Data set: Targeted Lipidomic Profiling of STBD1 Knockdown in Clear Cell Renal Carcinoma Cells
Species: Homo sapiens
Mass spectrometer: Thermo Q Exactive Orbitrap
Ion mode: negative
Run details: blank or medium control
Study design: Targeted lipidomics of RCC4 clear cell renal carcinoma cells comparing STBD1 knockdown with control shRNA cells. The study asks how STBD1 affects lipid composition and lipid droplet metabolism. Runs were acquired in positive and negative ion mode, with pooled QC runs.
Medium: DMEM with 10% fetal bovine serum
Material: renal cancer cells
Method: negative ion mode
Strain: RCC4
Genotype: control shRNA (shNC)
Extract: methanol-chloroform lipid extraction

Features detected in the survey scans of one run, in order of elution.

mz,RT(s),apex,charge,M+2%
294.9504,63,6.4e4,-,-
421.2266,63,5.6e4,-,-
239.8147,63,4.9e4,-,-
216.9338,63,3.2e4,-,-
538.0619,63,3.1e4,-,-
340.8678,63,2.0e4,-,-
260.9160,63,1.6e4,-,-
311.1690,65,9.3e4,-,-
550.2231,65,7.9e4,-,-
223.8406,65,6.2e4,-,-
490.1653,65,4.2e4,-,-
553.3323,65,4.0e4,-,-
236.8203,65,3.0e4,-,-
220.8459,65,2.2e4,-,-
203.8570,65,1.5e4,-,-
206.0820,65,1.1e4,-,-
301.9558,66,5.9e4,-,-
243.9134,66,3.0e4,-,-
259.9270,66,2.2e4,-,-
202.8570,68,1.0e5,1,-
326.8885,68,9.7e4,1,-
215.8457,68,7.1e4,-,-
216.8535,68,7.0e4,-,-
303.8987,68,3.9e4,-,-
298.8936,68,3.4e4,-,-
274.8960,68,3.3e4,-,-
394.2964,68,2.9e4,1,-
243.9059,68,2.9e4,-,-
314.8676,68,2.5e4,-,-
510.8682,68,1.2e4,-,-
233.9304,68,1.2e4,-,-
213.8512,68,1.0e4,-,-
247.9826,68,9.9e3,-,-
244.9040,68,9.9e3,-,-
447.9725,70,9.1e4,-,-
256.9063,70,5.5e4,-,-
458.0013,70,4.4e4,-,-
328.8104,70,3.4e4,1,-
449.9693,70,3.3e4,-,-
664.0656,70,3.2e4,-,-
665.0691,70,2.2e4,-,-
1365.9736,70,1.6e4,-,-
619.2895,70,1.5e4,-,-
297.7820,70,1.4e4,-,-
299.7766,71,7.1e4,1,13
201.8490,71,5.8e4,-,-
555.2734,71,5.4e4,1,-
437.9437,71,2.8e4,-,-
415.8816,71,2.7e4,-,-
287.9038,71,2.4e4,-,-
316.6994,71,1.9e4,-,-
439.9409,71,1.9e4,-,-
258.8718,71,1.8e4,-,-
343.8982,71,1.7e4,-,-
215.8167,71,1.6e4,-,-
561.9496,71,1.6e4,-,-
256.8740,71,1.5e4,-,-
208.0976,71,1.2e4,-,-
312.8365,73,8.0e4,1,-
300.7845,73,3.2e4,-,-
206.9500,73,1.9e4,-,-
240.9111,73,1.7e4,-,-
217.8537,73,1.7e4,-,-
271.9088,73,1.6e4,-,-
213.8189,73,1.5e4,-,-
244.8486,73,1.5e4,-,-
317.2127,73,1.3e4,-,-
224.8392,73,1.2e4,-,-
325.1846,74,1.1e5,1,-
257.0487,74,9.3e4,-,-
498.2632,74,6.0e4,1,-
260.8991,74,3.7e4,-,-
228.8535,74,3.6e4,-,-
256.1918,74,1.8e4,-,-
244.9532,74,1.7e4,-,-
202.9821,74,1.4e4,-,-
283.7816,74,1.2e4,-,-
388.3438,74,1.1e4,-,-
526.2580,76,4.9e4,1,-
277.1446,76,3.3e4,-,-
202.8628,76,2.4e4,-,-
385.8862,76,1.7e4,-,-
401.8811,76,1.4e4,-,-
621.3047,76,9.6e3,-,-
400.9389,78,3.0e4,1,-
321.8144,78,2.3e4,-,-
443.8237,78,1.7e4,-,-
406.2350,78,1.4e4,-,-
261.7754,78,1.2e4,-,-
229.8538,78,1.0e4,-,-
257.9067,78,1.0e4,-,-
234.8197,79,2.7e4,-,-
319.8175,79,2.5e4,-,-
512.2998,79,2.3e4,-,-
343.2281,79,2.3e4,-,-
293.8699,79,2.0e4,-,-
227.7954,79,1.7e4,-,-
445.8199,79,1.2e4,-,-
571.2893,81,2.2e4,-,-
319.2281,81,1.5e4,-,-
